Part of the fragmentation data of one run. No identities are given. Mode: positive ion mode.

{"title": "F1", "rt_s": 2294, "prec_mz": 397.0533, "peak_list": {"141.0680": 46, "143.0837": 58, "147.0187": 62, "159.0783": 168, "175.0131": 88, "183.0180": 30, "187.0281": 21, "195.0543": 45, "205.0385": 70, "211.0489": 33, "223.0488": 999, "239.0436": 51, "241.0591": 384, "303.0143": 31, "397.0546": 533}}

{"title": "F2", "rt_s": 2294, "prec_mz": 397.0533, "peak_list": {"205.0897": 33, "222.9983": 999, "239.0449": 32, "241.0991": 141, "303.1317": 20}}

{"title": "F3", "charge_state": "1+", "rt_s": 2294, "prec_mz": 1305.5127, "peak_list": {"669.1887": 44, "683.2206": 174, "684.2243": 277, "685.2203": 999, "1305.5222": 30}}

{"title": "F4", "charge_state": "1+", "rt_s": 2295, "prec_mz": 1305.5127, "peak_list": {"669.3081": 38, "683.2366": 221, "684.2707": 334, "685.2395": 999, "685.8621": 28}}

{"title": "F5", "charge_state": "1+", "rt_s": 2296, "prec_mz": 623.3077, "peak_list": {"147.1145": 16, "148.1183": 11, "189.1604": 7, "215.1391": 6, "216.1421": 8, "223.0472": 9, "224.0509": 7, "244.9931": 15, "245.9982": 6, "271.2012": 10, "272.2058": 13, "273.2079": 9, "279.1101": 13, "280.1139": 12, "281.1178": 6, "295.1036": 5, "296.1078": 8, "322.0267": 6, "336.1752": 9, "337.1792": 5, "377.0858": 7, "378.0890": 13, "379.0913": 10, "433.1470": 39, "434.1502": 112, "435.1526": 130, "454.1201": 9, "455.1201": 10, "509.1633": 7, "510.1823": 13, "511.1825": 30, "567.2460": 10, "621.2955": 7, "623.3071": 999}}

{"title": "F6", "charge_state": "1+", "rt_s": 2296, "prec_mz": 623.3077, "peak_list": {"216.1931": 22, "241.1737": 42, "242.1494": 46, "243.1852": 34, "271.1856": 54, "272.1938": 81, "273.1945": 57, "280.1038": 29, "335.1689": 51, "336.1680": 98, "337.1419": 86, "377.1565": 21, "433.2155": 63, "434.1972": 142, "435.1631": 119, "454.1339": 29, "455.1969": 37, "509.2492": 32, "510.2223": 154, "511.1835": 292, "566.2336": 237, "567.2899": 999}}

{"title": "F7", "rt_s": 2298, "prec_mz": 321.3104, "peak_list": {"93.0687": 11, "95.0843": 109, "97.0635": 18, "97.0999": 126, "98.9827": 12, "107.0841": 14, "109.0997": 94, "111.0789": 26, "111.1152": 91, "117.0084": 28, "121.0994": 47, "123.1151": 62, "125.0942": 15, "125.1306": 29, "135.1148": 55, "137.1304": 30, "139.1098": 11, "141.0678": 27, "147.0184": 65, "149.1301": 45, "151.1458": 22, "159.0780": 29, "163.0131": 12, "163.1458": 27, "165.0286": 24, "165.1611": 12, "175.0128": 58, "177.1610": 21, "181.0234": 12, "191.1766": 12, "211.0480": 11, "223.0482": 156, "227.0428": 16, "241.0588": 64, "303.3002": 185, "321.3104": 999}}

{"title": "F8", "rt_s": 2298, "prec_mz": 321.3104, "peak_list": {"83.0864": 93, "95.0104": 105, "123.1025": 79, "131.1230": 70, "142.0161": 88, "163.1845": 57, "175.0926": 118, "181.1769": 59, "209.0024": 207, "210.9058": 59, "219.1827": 57, "223.0970": 573, "227.0400": 38, "247.2939": 42, "263.0286": 66, "291.0318": 70, "303.3043": 999, "308.1249": 107, "312.0726": 36}}

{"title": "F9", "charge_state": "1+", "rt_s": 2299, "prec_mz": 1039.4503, "peak_list": {"263.1200": 78, "348.0236": 42, "418.1794": 246, "526.2865": 199, "553.6835": 166, "622.4430": 161, "626.8329": 89, "711.4779": 215, "719.4453": 136, "721.2808": 217, "815.8580": 165, "839.5322": 209, "864.0931": 64, "869.4089": 192, "881.6182": 88, "894.1335": 374, "898.7914": 115, "906.7991": 224, "952.6980": 84, "953.8973": 340, "965.9646": 192, "995.6833": 474, "1003.5509": 204, "1019.2250": 607, "1022.0471": 999, "1025.2708": 333}}

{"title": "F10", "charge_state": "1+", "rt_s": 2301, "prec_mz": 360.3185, "peak_list": {"91.0903": 31, "146.9656": 168, "159.1096": 51, "165.1407": 59, "193.0838": 30, "211.0190": 102, "223.0018": 191, "225.0384": 29, "226.9569": 25, "241.0495": 21, "274.8557": 24, "279.2221": 61, "290.0714": 33, "304.9878": 999, "306.7522": 45, "316.1660": 28, "331.0592": 80, "338.9622": 51, "343.2236": 54}}

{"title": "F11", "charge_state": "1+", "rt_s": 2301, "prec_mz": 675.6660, "peak_list": {"254.2044": 141, "338.3127": 999, "485.7120": 74, "488.1548": 103, "510.2202": 55, "516.1314": 64, "523.5186": 54, "532.2137": 109, "613.7264": 76, "616.3770": 75, "620.2797": 157, "629.6501": 104, "657.5889": 81, "658.3936": 129, "661.3441": 108}}

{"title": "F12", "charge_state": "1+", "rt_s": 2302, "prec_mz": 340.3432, "peak_list": {"185.1996": 27, "213.2333": 27, "227.2127": 21, "241.2462": 20, "256.3229": 23, "303.3715": 39, "304.3444": 35, "305.3126": 531, "322.3810": 48, "323.3572": 999}}

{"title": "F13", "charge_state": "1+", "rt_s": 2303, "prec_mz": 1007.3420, "peak_list": {"299.0213": 26, "315.0522": 184, "333.0624": 113, "433.1133": 20, "463.0428": 306, "479.0731": 999, "481.0524": 39, "497.0837": 121, "895.2200": 186}}

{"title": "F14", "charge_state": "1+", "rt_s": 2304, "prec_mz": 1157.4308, "peak_list": {"479.0739": 21, "481.0711": 60, "669.1910": 27, "683.2205": 78, "684.2224": 156, "685.2202": 999, "1101.3676": 249}}

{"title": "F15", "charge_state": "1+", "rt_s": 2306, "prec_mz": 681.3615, "peak_list": {"167.1207": 33, "197.1208": 58, "280.2337": 57, "324.1277": 37, "329.0447": 36, "332.0689": 55, "358.6947": 71, "368.9536": 65, "459.5494": 34, "466.2377": 70, "475.3031": 56, "496.4631": 57, "501.0667": 50, "519.0889": 72, "520.7764": 42, "536.3973": 88, "543.2043": 35, "547.9131": 77, "561.4716": 38, "576.3011": 87, "596.1757": 116, "599.4400": 40, "604.5391": 61, "621.3615": 561, "622.3977": 999, "623.5784": 97, "625.2185": 50, "626.1107": 65, "627.0602": 66, "636.3255": 83, "637.1379": 37, "643.2492": 63, "662.6144": 219, "663.7347": 165, "664.5762": 175, "673.1164": 126}}

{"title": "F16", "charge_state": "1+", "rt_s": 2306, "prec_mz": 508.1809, "peak_list": {"223.0377": 25, "236.9883": 324, "311.0653": 29, "453.0616": 168, "459.1195": 999, "490.2293": 51}}

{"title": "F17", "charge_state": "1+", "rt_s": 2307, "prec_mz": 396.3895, "peak_list": {"141.0677": 38, "143.0833": 50, "147.0185": 43, "159.0780": 138, "175.0127": 71, "183.0175": 22, "195.0537": 26, "205.0381": 58, "211.0486": 30, "223.0483": 999, "239.0430": 44, "241.0588": 360, "303.0135": 25}}

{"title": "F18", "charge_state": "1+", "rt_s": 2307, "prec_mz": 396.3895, "peak_list": {"159.0596": 39, "205.1794": 36, "222.9694": 999, "239.0491": 41, "241.0558": 124, "379.3053": 27}}

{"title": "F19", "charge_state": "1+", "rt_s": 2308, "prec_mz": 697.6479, "peak_list": {"180.0341": 63, "184.1843": 48, "217.8940": 109, "237.0671": 123, "257.2874": 115, "360.3273": 112, "372.8323": 187, "379.3326": 94, "400.2627": 104, "462.1558": 78, "465.2365": 60, "518.6859": 452, "519.4425": 37, "539.4690": 261, "565.4985": 134, "568.9376": 169, "572.3194": 187, "577.8346": 190, "591.2628": 97, "594.0109": 101, "599.5537": 999, "610.2906": 128, "612.3391": 112, "615.2933": 139, "622.4899": 517, "634.3006": 339, "635.2785": 175, "636.3148": 164, "637.3569": 214, "638.4021": 264, "639.3852": 714, "640.2220": 83, "641.2999": 725, "655.5257": 335, "676.5145": 134, "679.8995": 275}}

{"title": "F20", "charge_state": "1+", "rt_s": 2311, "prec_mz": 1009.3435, "peak_list": {"896.3107": 38, "897.2747": 215, "951.4441": 22, "952.3630": 196, "953.2920": 999, "954.0698": 44}}

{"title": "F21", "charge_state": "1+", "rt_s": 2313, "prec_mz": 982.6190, "peak_list": {"285.9083": 131, "324.9433": 104, "342.1933": 184, "355.1090": 174, "399.2899": 131, "428.7062": 190, "430.3828": 249, "490.3873": 187, "612.5625": 208, "643.3734": 484, "644.3873": 587, "645.3223": 826, "646.4783": 249, "699.5371": 167, "710.4800": 247, "718.3812": 240, "756.7129": 129, "775.4457": 125, "807.7458": 183, "816.7615": 559, "880.1041": 126, "883.3214": 110, "897.5864": 279, "900.4623": 125, "906.5680": 551, "908.9058": 187, "917.3911": 313, "922.9307": 249, "923.7236": 428, "927.7765": 190, "929.7656": 147, "933.4082": 216, "955.5958": 122, "964.7323": 999, "966.3279": 109, "967.7318": 115}}

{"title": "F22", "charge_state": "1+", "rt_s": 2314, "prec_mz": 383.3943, "peak_list": {"95.0840": 580, "97.1001": 300, "104.1104": 168, "109.0997": 999, "111.1148": 207, "121.1000": 226, "135.1142": 278, "137.1300": 192, "155.1046": 213, "157.0981": 252, "163.1457": 227, "247.2379": 250, "323.2175": 164, "327.0716": 356, "361.8081": 163, "365.3092": 285}}

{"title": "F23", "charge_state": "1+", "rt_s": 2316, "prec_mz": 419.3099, "peak_list": {"127.0803": 599, "141.1336": 26, "148.9878": 30, "261.1149": 37, "275.0799": 999, "279.2148": 24, "289.0554": 33, "293.1277": 340}}

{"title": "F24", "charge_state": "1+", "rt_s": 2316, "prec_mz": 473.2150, "peak_list": {"117.0081": 137, "127.8716": 15, "147.0182": 176, "147.1144": 51, "159.0182": 28, "164.9699": 16, "165.0284": 167, "185.1687": 16, "195.2332": 15, "210.9873": 49, "228.9984": 90, "270.2389": 20, "271.2409": 26, "272.2447": 23, "305.0286": 60, "311.9633": 15, "315.0244": 20, "329.2343": 31, "361.0897": 183, "361.1861": 133, "387.1424": 37, "401.0519": 18, "417.1525": 748, "417.2132": 163, "473.2137": 999}}

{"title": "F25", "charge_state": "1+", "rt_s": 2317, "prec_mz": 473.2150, "peak_list": {"329.3029": 29, "361.0553": 41, "417.1313": 999, "418.1191": 39, "455.3240": 28}}

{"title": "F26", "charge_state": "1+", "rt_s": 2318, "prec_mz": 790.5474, "peak_list": {"152.0044": 47, "184.0703": 999, "185.0753": 60, "187.9800": 28, "213.0444": 32, "225.1173": 39, "232.9283": 26, "278.7271": 33, "341.6852": 26, "354.1367": 125, "370.1681": 91, "399.0313": 26, "540.2555": 31, "572.2986": 75, "626.6385": 30, "692.7333": 27, "787.8718": 32}}

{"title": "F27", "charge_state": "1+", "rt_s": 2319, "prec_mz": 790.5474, "peak_list": {"184.1073": 111, "225.2325": 25, "268.3320": 18, "349.1788": 22, "354.1602": 107, "370.1504": 37, "373.3480": 32, "434.2206": 27, "452.2691": 31, "461.3477": 40, "490.4395": 22, "514.4171": 22, "572.4651": 315, "590.3623": 48, "591.4631": 37, "603.8022": 25, "604.6503": 35, "605.7051": 671, "616.7698": 20, "637.4127": 46, "649.5779": 91, "666.5088": 24, "692.5303": 19, "703.4031": 32, "727.8779": 32, "731.5449": 162, "733.2683": 28, "734.5857": 35, "735.5378": 19, "764.2112": 20, "768.3462": 22, "772.3495": 180, "773.7382": 227, "777.3949": 25, "781.2794": 44, "790.5388": 999}}

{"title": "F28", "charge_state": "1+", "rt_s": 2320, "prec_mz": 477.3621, "peak_list": {"123.1190": 227, "155.0970": 144, "189.1780": 131, "195.0956": 129, "196.9460": 208, "219.1221": 142, "221.1277": 98, "235.0463": 63, "240.0266": 155, "251.0721": 91, "258.1091": 250, "259.8919": 151, "268.8380": 179, "282.2226": 76, "283.1142": 236, "285.1085": 259, "292.7744": 230, "311.2053": 240, "357.1896": 163, "359.3567": 103, "392.2172": 106, "394.7957": 76, "402.1021": 136, "403.1385": 84, "417.3121": 700, "418.1532": 378, "421.2764": 201, "422.4210": 107, "432.2614": 366, "433.5331": 207, "434.2173": 184, "435.4565": 81, "441.1600": 327, "459.3480": 744, "460.3396": 999, "461.3190": 310}}

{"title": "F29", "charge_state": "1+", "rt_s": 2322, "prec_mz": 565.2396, "peak_list": {"104.1055": 53, "121.0994": 23, "159.0778": 132, "175.0119": 39, "187.1092": 27, "193.0382": 68, "197.1300": 29, "205.0387": 29, "213.1605": 104, "215.1394": 382, "223.0481": 704, "231.0736": 38, "241.0585": 89, "241.1893": 23, "243.1708": 79, "271.2014": 512, "279.1101": 709, "297.1197": 74, "321.0245": 21, "335.1723": 230, "377.0859": 157, "397.0541": 135, "423.3758": 42, "424.3797": 119, "453.1159": 572, "509.1768": 999, "565.2388": 403}}

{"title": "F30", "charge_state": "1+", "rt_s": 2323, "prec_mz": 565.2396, "peak_list": {"215.0992": 27, "241.2223": 20, "271.1516": 73, "279.0925": 38, "335.1087": 140, "423.4571": 27, "424.4286": 56, "453.1119": 55, "509.1816": 999, "546.4246": 126, "547.3820": 271, "548.3063": 44}}

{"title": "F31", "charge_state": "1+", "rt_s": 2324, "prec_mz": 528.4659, "peak_list": {"211.1746": 43, "311.2700": 40, "327.2245": 37, "338.8169": 82, "341.3951": 65, "347.8327": 36, "368.4057": 48, "369.3944": 35, "387.3689": 38, "403.0680": 34, "406.2987": 35, "407.2838": 47, "408.3449": 29, "410.4068": 36, "414.2104": 31, "427.2684": 32, "432.0950": 50, "437.3125": 74, "443.0920": 94, "455.2655": 51, "464.4517": 49, "466.4329": 104, "468.3977": 218, "469.4357": 62, "470.4278": 219, "471.3009": 114, "472.4369": 103, "485.1985": 119, "493.3341": 75, "510.3419": 604, "511.3334": 921, "511.9402": 44, "518.3141": 36, "519.8788": 238, "520.4895": 76, "528.4673": 999}}

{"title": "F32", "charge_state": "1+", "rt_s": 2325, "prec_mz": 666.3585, "peak_list": {"184.0703": 33, "215.1395": 29, "223.0481": 34, "271.2018": 60, "279.1105": 93, "335.1723": 107, "433.1477": 54, "453.1169": 84, "509.1775": 411, "565.2388": 131, "621.3008": 999}}

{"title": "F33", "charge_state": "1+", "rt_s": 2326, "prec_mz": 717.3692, "peak_list": {"120.9646": 45, "161.0944": 28, "163.1091": 143, "177.0882": 56, "179.1042": 57, "184.0704": 560, "185.0737": 20, "217.1551": 278, "219.1708": 999, "220.0930": 35, "263.0981": 38, "285.2366": 61, "306.1050": 29, "313.2693": 68, "405.1951": 48, "433.2277": 45, "482.1841": 75}}

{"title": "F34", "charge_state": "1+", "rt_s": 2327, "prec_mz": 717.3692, "peak_list": {"161.0544": 115, "184.0348": 274, "217.1142": 693, "219.0055": 448, "306.0947": 111, "341.1264": 78, "358.2744": 75, "364.2410": 65, "405.1548": 570, "433.2945": 773, "482.2249": 999, "484.1502": 168, "499.3077": 72, "503.3796": 337, "512.6162": 74, "522.3859": 210, "559.1318": 102, "573.7673": 73, "576.6521": 146, "601.6191": 84, "610.2575": 77, "619.6475": 110, "625.5243": 73, "632.0211": 65, "644.3704": 325, "656.5530": 79, "657.4463": 179, "659.2886": 134, "661.3408": 78, "673.3483": 169, "681.1552": 187, "685.4082": 149, "698.5936": 93, "699.4578": 557, "700.4594": 332, "717.3767": 595}}

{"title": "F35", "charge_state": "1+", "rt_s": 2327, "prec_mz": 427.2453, "peak_list": {"101.0583": 44, "111.0425": 75, "129.0526": 38, "164.9828": 47, "178.9983": 137, "180.9775": 162, "182.9935": 15, "192.9769": 41, "194.9929": 484, "196.9721": 251, "197.0085": 315, "198.9878": 143, "210.9875": 512, "212.9662": 54, "213.0032": 290, "214.9822": 289, "228.9978": 682, "230.9769": 33, "247.0598": 184, "261.0750": 45, "263.0545": 348, "265.0701": 528, "277.0698": 47, "279.0492": 245, "279.0855": 198, "281.0649": 338, "295.0802": 93, "297.0596": 189, "345.1668": 43, "347.1472": 82, "363.1420": 18, "427.2449": 999}}

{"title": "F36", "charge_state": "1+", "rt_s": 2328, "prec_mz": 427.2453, "peak_list": {"111.0496": 26, "128.9625": 162, "164.9181": 42, "178.9356": 462, "195.1162": 36, "239.2052": 20, "247.0036": 739, "248.0911": 33, "261.0117": 753, "263.0758": 62, "269.1232": 999, "277.0606": 26, "279.0824": 30, "287.1537": 290, "329.0583": 913, "330.2879": 30, "343.1664": 52, "347.1209": 52, "367.1572": 21, "409.3467": 78, "410.2796": 43, "411.3395": 26}}

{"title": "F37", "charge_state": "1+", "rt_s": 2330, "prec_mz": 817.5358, "peak_list": {"120.9650": 39, "154.8347": 28, "163.1093": 241, "184.0702": 308, "219.1708": 999, "238.2893": 21, "337.2665": 29, "459.2421": 31, "468.2183": 25, "481.2231": 29, "509.1631": 42}}

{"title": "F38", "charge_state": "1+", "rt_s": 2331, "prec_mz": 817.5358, "peak_list": {"184.0421": 22, "219.2259": 39, "457.2535": 36, "479.2986": 35, "481.2495": 65, "576.2795": 770, "630.8851": 23, "632.3083": 999, "633.4940": 35, "688.4258": 208, "743.6349": 24, "757.5579": 29, "758.6198": 26, "799.7451": 65}}

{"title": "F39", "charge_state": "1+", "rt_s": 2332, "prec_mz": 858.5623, "peak_list": {"184.1448": 406, "227.2380": 74, "282.9998": 85, "388.3275": 70, "408.2267": 95, "456.4390": 73, "471.4284": 107, "482.9931": 79, "504.4312": 80, "551.6164": 87, "598.4514": 138, "608.5938": 94, "614.3187": 160, "640.4382": 87, "652.4258": 68, "673.6426": 351, "691.5510": 70, "695.4855": 68, "696.8756": 107, "703.6531": 117, "732.4106": 96, "749.6208": 95, "760.6246": 106, "771.6525": 999, "773.6893": 442, "776.4609": 75, "784.8777": 105, "798.6134": 164, "799.7366": 157, "802.6394": 112, "827.4840": 69, "831.4510": 132, "840.1904": 376, "840.8822": 329, "841.5498": 362, "849.6832": 72}}

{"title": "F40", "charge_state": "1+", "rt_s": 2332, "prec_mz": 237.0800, "peak_list": {"116.9663": 999, "134.9765": 104, "152.9868": 30, "195.0328": 791, "237.0764": 113}}

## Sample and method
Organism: Homo sapiens
Mass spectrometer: LTQ Orbitrap Velos
Study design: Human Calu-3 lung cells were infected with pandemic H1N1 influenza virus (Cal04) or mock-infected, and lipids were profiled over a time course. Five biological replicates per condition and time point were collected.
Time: 48 h
Strain: Calu-3
Method: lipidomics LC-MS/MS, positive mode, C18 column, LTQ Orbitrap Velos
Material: cultured lung cells, lipid extract
Treatment: pandemic H1N1 influenza virus (Cal04)
Extract: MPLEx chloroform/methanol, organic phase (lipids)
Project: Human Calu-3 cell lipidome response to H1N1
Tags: omics, lipidomics, H7N9
